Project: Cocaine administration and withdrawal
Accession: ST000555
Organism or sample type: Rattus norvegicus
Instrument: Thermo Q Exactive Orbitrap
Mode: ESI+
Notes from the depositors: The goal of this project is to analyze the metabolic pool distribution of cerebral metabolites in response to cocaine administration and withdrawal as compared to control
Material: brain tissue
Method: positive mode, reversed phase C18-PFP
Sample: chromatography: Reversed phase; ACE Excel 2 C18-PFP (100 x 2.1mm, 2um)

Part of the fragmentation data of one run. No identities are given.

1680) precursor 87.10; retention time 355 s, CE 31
55.08 100
57.15 9
69.15 60

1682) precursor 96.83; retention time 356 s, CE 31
55.12 100
67.18 41
69.08 34
79.13 19

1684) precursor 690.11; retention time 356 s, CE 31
321.29 42
331.34 24
436.28 31
531.11 22
545.40 16
602.10 17
602.70 25
604.42 22
628.52 19
629.60 41
630.78 29
633.32 22
656.50 27
657.51 100
658.55 19
670.57 27
671.46 59
672.73 46

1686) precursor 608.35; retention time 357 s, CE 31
266.90 2
335.90 2
337.20 9
338.18 3
339.15 2
547.36 2
549.32 4
557.47 2
558.48 3
559.43 8
561.03 1
575.44 11
576.48 2
577.44 2
589.12 8
590.23 58
591.19 100
593.07 2

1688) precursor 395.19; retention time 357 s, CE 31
153.06 100
264.22 6
264.86 28

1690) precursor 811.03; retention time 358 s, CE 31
417.31 100

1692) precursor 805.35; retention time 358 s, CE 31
521.00 68
641.04 70
656.91 48
715.73 45
743.46 89
745.20 56
750.96 53
758.25 100
768.74 72
771.43 54
772.24 78
773.83 77
776.97 46
778.35 53
784.35 60
786.32 69
791.14 58
792.76 50

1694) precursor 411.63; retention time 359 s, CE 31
131.95 23
253.18 22
260.12 26
298.26 24
299.00 26
307.20 24
355.14 59
361.38 25
367.23 54
368.45 49
379.67 22
380.51 33
381.54 22
382.80 100
383.63 36
384.91 64
393.47 41
400.85 44

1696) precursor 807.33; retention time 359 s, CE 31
333.19 61
521.46 54
523.21 69
597.44 72
652.24 58
655.52 51
677.29 79
696.45 81
760.70 70
761.30 72
765.03 100
773.61 71
777.96 75
787.20 50
788.85 54
798.35 80
804.42 55
805.68 64

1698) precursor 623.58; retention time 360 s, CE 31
258.07 2
313.95 6
314.67 1
370.17 17
424.43 3
426.28 100
453.22 2
475.14 4
514.88 2
580.33 1
587.17 5

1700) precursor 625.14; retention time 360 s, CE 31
259.05 2
314.15 5
315.12 5
315.95 2
370.12 11
370.76 10
371.45 12
372.27 4
426.40 100
427.38 78
428.28 24
453.10 1
475.14 2
477.25 2
514.93 1
587.35 2
588.36 2
589.38 2

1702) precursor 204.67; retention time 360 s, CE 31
100.21 3
120.17 2
154.21 2
158.14 6
158.98 5
160.05 7
160.98 100
163.02 8
164.05 2
170.26 2
171.13 2
172.15 7
173.14 4
175.99 2
177.20 6
178.98 20
186.11 7
187.21 8

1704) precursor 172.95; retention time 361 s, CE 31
141.06 100
158.88 1

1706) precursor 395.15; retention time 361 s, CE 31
153.02 100
264.24 7
264.96 20

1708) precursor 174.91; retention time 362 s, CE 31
143.02 100
160.82 1

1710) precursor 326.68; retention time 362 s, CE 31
294.77 100
311.77 1
312.52 9

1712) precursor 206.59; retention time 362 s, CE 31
133.03 7
149.09 10
151.01 12
160.03 8
161.07 18
162.16 18
163.00 52
165.14 7
173.93 88
175.03 100
177.02 33
177.98 6
179.01 41
188.07 11
189.11 23
191.06 9
192.05 12
194.98 10

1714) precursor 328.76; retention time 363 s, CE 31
295.01 1
296.71 100
314.61 9

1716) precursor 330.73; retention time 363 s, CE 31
297.71 31
298.77 100
315.71 4
316.69 9

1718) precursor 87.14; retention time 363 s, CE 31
55.13 100
57.14 9
69.08 59
87.16 2

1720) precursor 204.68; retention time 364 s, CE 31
149.13 2
158.10 4
159.19 4
160.01 5
160.97 100
162.04 2
163.14 3
169.02 3
170.00 17
172.00 9
173.08 6
175.00 2
176.07 3
177.02 6
179.03 24
186.02 16
187.09 55
188.01 4

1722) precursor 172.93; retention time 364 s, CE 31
141.03 100
158.81 1

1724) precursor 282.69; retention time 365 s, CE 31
153.02 53
177.11 10
211.08 11
223.11 27
225.05 13
235.98 16
236.97 44
239.02 20
247.15 20
250.01 58
251.03 100
253.09 12
264.19 36
265.09 91
266.01 18
266.95 20
267.92 12
268.88 12

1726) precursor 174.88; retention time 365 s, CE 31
140.99 1
143.01 100
160.85 1

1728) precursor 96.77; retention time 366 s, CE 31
55.04 100
68.34 17
69.24 87
79.28 74

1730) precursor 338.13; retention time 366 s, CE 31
109.20 2
151.20 2
165.20 3
179.22 3
191.23 2
193.21 2
205.18 2
207.25 2
223.19 2
225.22 3
237.24 3
239.20 2
251.25 2
265.23 2
271.26 12
289.23 21
305.00 2
321.26 100

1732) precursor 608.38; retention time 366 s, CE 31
323.26 7
324.35 2
558.97 4
559.61 8
575.37 2
589.25 3
590.52 23
591.22 100

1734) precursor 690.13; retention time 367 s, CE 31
321.33 7
393.35 6
421.27 12
422.44 19
423.33 100
424.29 23
440.71 29
589.29 5
643.36 5
654.42 5
656.48 25
657.57 37
666.06 7
670.98 21
671.76 12
672.47 10
673.61 7
680.49 5

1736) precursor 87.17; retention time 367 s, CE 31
55.08 100
57.16 11
59.04 1
69.06 53

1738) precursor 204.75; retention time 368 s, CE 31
126.22 3
145.16 4
157.99 5
159.01 5
160.18 9
160.98 100
162.05 3
163.01 3
169.09 13
170.11 13
172.02 21
173.10 8
176.17 6
177.08 7
178.96 26
186.09 41
187.12 61
205.14 3

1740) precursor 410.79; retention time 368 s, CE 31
153.15 51
154.11 24
323.39 26
339.27 24
347.23 28
349.07 34
350.09 45
351.12 77
365.13 31
366.05 15
367.27 16
377.53 20
378.72 100
379.41 38
381.09 16
391.41 35
392.51 56
393.32 60

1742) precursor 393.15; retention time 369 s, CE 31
347.17 4
361.23 100
375.32 2
378.90 61

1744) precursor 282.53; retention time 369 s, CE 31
153.06 17
177.01 20
209.17 12
210.17 12
223.14 21
236.97 29
238.02 14
239.07 27
247.18 18
249.88 62
251.04 82
253.10 22
263.51 14
264.45 14
265.10 100
266.19 15
267.98 10
268.99 11

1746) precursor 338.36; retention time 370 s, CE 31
109.04 4
135.24 4
149.13 7
163.22 4
177.22 4
184.23 4
191.25 4
198.17 5
212.18 5
226.19 6
240.20 8
254.31 7
268.26 6
282.31 5
303.30 64
304.38 4
321.25 100
322.31 6

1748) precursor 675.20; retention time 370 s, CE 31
364.59 39
365.31 56
391.35 90
490.09 28
519.02 30
533.48 21
543.00 21
599.51 21
625.05 25
628.17 59
629.33 31
641.86 40
642.88 91
645.50 22
655.46 35
656.49 100
657.50 46
659.86 23

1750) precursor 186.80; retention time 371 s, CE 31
111.17 13
126.16 9
127.12 10
129.19 8
139.07 6
140.12 10
141.00 17
142.00 10
143.04 32
144.03 9
145.22 5
151.17 5
154.00 14
155.02 100
159.09 14
168.10 19
169.13 61
170.06 22

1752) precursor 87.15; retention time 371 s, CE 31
55.08 100
57.22 7
69.09 63
87.24 1

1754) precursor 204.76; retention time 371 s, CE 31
149.07 3
158.06 5
159.05 5
160.00 9
161.02 100
162.09 3
163.10 3
168.01 3
169.01 7
170.04 18
171.98 18
173.00 8
177.08 7
178.48 2
179.09 27
186.07 27
187.09 70
188.02 4

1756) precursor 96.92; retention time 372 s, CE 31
55.24 100
67.36 57
69.18 71
79.20 65

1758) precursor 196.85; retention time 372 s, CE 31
85.10 4
137.16 6
151.14 11
152.07 6
153.00 11
154.07 9
161.22 6
163.98 34
165.05 21
166.94 100
168.14 8
169.13 9
178.00 33
179.11 45
180.16 5
181.71 4
183.02 13
196.82 5

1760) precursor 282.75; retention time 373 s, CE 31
153.08 55
219.90 12
223.04 24
225.07 17
236.97 40
238.00 19
239.07 30
247.21 16
250.03 71
251.07 62
251.92 12
253.00 14
254.06 15
255.06 16
264.08 21
265.14 100
267.07 17
268.91 14

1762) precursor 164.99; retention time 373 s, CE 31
132.01 3
133.06 100
150.82 1

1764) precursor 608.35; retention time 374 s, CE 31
323.28 1
541.44 1
547.24 1
558.44 3
559.38 11
561.29 1
574.89 3
575.83 2
588.77 2
589.67 10
590.44 39
591.23 100

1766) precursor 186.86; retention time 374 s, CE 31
111.08 10
123.14 7
127.18 11
129.15 7
140.13 7
141.08 10
142.02 13
143.08 53
145.01 7
151.15 10
154.01 16
155.02 100
158.03 7
159.03 14
168.17 25
169.05 86
170.01 22
187.01 7

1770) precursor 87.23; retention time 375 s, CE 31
55.08 100
57.12 10
69.07 71
87.20 1

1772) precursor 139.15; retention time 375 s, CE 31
107.03 64
121.06 100
125.00 12
139.09 13

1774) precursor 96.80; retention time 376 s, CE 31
55.15 19
67.16 29
69.10 100
79.18 74

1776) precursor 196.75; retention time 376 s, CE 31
137.09 2
139.03 1
141.13 1
150.02 4
151.11 3
152.05 3
153.04 8
154.09 4
163.96 100
164.96 19
166.02 3
166.99 11
168.08 3
169.10 3
177.97 19
179.06 23
181.87 3
196.97 1

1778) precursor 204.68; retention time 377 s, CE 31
149.14 4
158.08 6
159.00 11
159.97 11
161.06 100
163.01 4
169.13 8
170.09 7
172.00 20
172.98 14
173.93 7
175.01 9
176.08 6
177.09 6
178.99 24
186.05 33
187.03 53
189.05 4

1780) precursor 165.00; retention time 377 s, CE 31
118.03 2
132.05 11
133.15 100
134.00 5
150.92 1

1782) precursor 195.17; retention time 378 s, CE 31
132.97 18
134.13 24
135.12 38
137.06 17
150.06 30
151.03 50
152.06 31
162.06 18
162.98 51
164.02 33
165.00 75
165.97 63
167.11 39
168.16 23
176.09 32
177.10 53
178.11 100
181.08 28

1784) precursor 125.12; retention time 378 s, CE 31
93.12 12
107.05 100
124.99 11

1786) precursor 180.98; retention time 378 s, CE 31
105.09 1
133.06 62
134.13 100
135.10 26
136.10 2
138.19 1
148.15 6
148.99 81
150.01 1
151.06 2
152.17 3
153.09 2
161.07 2
162.07 5
163.12 7
164.15 1
165.11 1
166.93 1

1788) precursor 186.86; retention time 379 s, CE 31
110.30 9
111.23 13
126.15 18
140.05 19
141.10 22
142.03 10
143.03 51
144.15 13
151.07 8
153.91 66
155.05 58
157.00 13
158.05 19
158.98 23
168.11 31
169.05 100
170.02 30
187.03 18

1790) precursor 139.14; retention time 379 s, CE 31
81.17 1
83.02 2
93.09 2
95.14 3
96.06 1
107.06 57
110.08 1
111.13 1
121.05 100
122.09 1
125.04 13
139.07 12

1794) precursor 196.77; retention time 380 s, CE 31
164.09 100

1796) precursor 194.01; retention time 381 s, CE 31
121.10 7
133.23 5
135.13 11
147.08 30
148.19 7
149.01 61
150.04 14
151.01 10
161.07 27
162.01 100
163.03 13
165.00 31
166.10 10
175.09 53
176.13 8
177.07 7
178.61 10
179.85 12

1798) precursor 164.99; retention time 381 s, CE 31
117.99 8
132.00 36
132.99 100
133.97 21
134.99 1
149.93 2
150.90 2

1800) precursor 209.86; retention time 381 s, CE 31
135.13 1
139.03 7
163.18 4
164.00 7
166.06 2
167.06 9
177.20 14
177.94 100
179.02 3
179.94 5
181.11 3
181.98 4
191.05 6
191.97 6
193.01 2
194.27 2
195.02 1
195.67 2

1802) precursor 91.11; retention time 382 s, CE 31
58.29 13
59.23 36
61.48 25
63.06 75
72.15 88
73.13 80
74.19 100
79.18 9

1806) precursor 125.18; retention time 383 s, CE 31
93.04 12
97.12 1
107.06 100
111.04 1
125.02 11

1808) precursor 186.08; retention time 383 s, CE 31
110.09 72
111.22 6
126.20 7
139.11 14
140.23 8
140.99 9
143.03 15
149.19 5
153.32 20
153.97 100
154.99 5
157.14 20
158.05 7
167.08 71
168.05 20
169.01 33
170.05 20
171.93 6

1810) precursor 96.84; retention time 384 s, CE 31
55.10 33
68.31 10
69.17 34
79.10 100
96.95 2

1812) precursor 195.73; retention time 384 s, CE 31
164.08 100

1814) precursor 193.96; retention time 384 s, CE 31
121.10 2
133.05 2
135.19 3
146.92 14
148.00 3
149.08 26
150.03 3
151.11 3
161.14 16
162.01 100
162.99 2
164.87 13
166.13 3
175.06 14
176.07 8
177.08 2
179.37 4
180.03 4

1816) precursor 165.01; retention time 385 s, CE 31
117.97 10
119.01 1
132.00 44
132.98 100
133.97 23
134.95 2
149.89 2
150.92 2

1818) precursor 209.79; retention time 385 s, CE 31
139.07 5
163.00 5
164.01 7
165.01 1
166.14 1
167.10 6
177.27 10
177.93 100
179.09 2
179.96 4
181.07 1
181.95 4
191.04 4
192.03 3
194.35 1
195.11 1
195.74 2

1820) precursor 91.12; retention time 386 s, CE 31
58.88 28
61.18 17
62.19 11
63.09 35
71.83 49
72.91 100
79.14 40
91.24 15

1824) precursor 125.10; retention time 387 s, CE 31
93.02 12
97.17 1
107.01 100
124.96 10

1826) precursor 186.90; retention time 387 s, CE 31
104.05 9
120.07 14
126.12 9
129.18 9
140.10 11
141.03 34
142.05 11
142.97 27
144.00 12
153.90 98
155.00 95
158.08 17
159.09 14
168.14 43
169.02 100
169.97 97
171.00 10
186.99 11

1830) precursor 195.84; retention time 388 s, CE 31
164.05 100

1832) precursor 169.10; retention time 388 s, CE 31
107.05 7
109.17 5
111.12 2
122.17 2
123.12 20
124.18 3
125.07 7
126.02 3
127.07 3
133.05 3
136.93 77
140.21 6
141.12 75
149.24 5
150.20 18
151.08 100
152.09 12
154.97 4

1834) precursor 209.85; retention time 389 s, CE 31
139.14 4
163.06 4
164.00 6
166.06 1
167.09 4
176.98 4
177.92 100
179.20 1
179.91 3
181.09 1
181.90 3
191.10 3
192.02 2
195.19 1
195.81 1

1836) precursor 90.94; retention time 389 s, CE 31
59.08 12
61.18 17
62.08 23
72.12 100
73.18 48
79.17 3
91.16 12
